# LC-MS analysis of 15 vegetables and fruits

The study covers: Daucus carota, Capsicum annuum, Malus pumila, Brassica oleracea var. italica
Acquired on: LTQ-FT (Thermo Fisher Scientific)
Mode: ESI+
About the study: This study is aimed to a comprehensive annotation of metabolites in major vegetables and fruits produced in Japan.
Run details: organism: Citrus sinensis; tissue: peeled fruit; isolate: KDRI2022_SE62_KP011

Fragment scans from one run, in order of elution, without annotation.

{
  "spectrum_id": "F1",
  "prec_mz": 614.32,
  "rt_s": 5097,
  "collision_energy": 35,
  "productMz": [240.05,427.55,554.59,555.44,556.13,568.00,569.39,595.48,596.13,597.21],
  "I": [45.0,56.0,55.3,45.6,31.5,87.5,33.0,89.1,100.0,91.9]
}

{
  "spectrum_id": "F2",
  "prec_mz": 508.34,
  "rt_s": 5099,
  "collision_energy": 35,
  "productMz": [184.04,419.46,490.37,498.89],
  "I": [44.6,2.4,100.0,2.2]
}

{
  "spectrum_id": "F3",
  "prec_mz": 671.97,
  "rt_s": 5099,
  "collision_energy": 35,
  "productMz": [225.08,264.83,305.24,550.94,597.46,611.10,613.10,625.87,635.91,653.39],
  "I": [20.7,20.7,19.2,22.7,17.5,24.8,24.7,22.8,19.4,100.0]
}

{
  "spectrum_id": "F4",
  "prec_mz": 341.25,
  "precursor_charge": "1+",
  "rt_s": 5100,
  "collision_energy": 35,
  "productMz": [123.02,247.23,249.27,255.04,307.30,325.18],
  "I": [2.4,2.9,3.1,2.8,6.5,100.0]
}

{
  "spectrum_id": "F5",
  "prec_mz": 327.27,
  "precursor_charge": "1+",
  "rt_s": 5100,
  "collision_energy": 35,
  "productMz": [142.96,213.07,214.15,228.20,249.13,250.24,282.19,292.24,300.19,310.19],
  "I": [3.3,3.2,4.8,3.6,4.8,6.3,7.5,3.3,3.2,100.0]
}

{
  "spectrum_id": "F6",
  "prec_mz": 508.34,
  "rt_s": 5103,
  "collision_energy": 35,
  "productMz": [184.06,490.38,499.22],
  "I": [26.1,100.0,2.2]
}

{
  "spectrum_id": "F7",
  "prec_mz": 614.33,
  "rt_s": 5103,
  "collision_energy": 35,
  "productMz": [325.27,425.22,542.89,568.03,570.53,578.61,595.67,596.59,597.54,600.05],
  "I": [28.8,34.0,29.4,63.2,29.7,33.9,55.5,100.0,52.3,27.4]
}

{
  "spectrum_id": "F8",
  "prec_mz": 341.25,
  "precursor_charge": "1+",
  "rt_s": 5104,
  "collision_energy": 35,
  "productMz": [108.99,123.04,247.18,282.21,301.23,307.33,325.23],
  "I": [2.0,2.5,3.4,2.1,2.3,9.8,100.0]
}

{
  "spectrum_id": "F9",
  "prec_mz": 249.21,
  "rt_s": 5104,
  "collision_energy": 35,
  "productMz": [100.82,114.91,116.94,172.97,175.04,189.09,191.19,193.17,221.12,231.16],
  "I": [7.3,40.5,14.3,100.0,9.9,7.3,6.7,7.9,5.6,23.6]
}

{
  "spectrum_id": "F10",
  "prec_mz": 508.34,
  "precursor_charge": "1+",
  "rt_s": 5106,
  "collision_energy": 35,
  "productMz": [184.00,490.36],
  "I": [32.6,100.0]
}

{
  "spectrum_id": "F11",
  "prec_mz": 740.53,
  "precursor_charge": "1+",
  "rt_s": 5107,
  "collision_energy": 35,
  "productMz": [306.28,599.46,722.86],
  "I": [3.2,100.0,4.5]
}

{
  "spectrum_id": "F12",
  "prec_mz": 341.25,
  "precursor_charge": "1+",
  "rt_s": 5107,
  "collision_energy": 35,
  "productMz": [123.05,240.31,300.96,307.21,325.21],
  "I": [2.1,2.7,2.8,7.0,100.0]
}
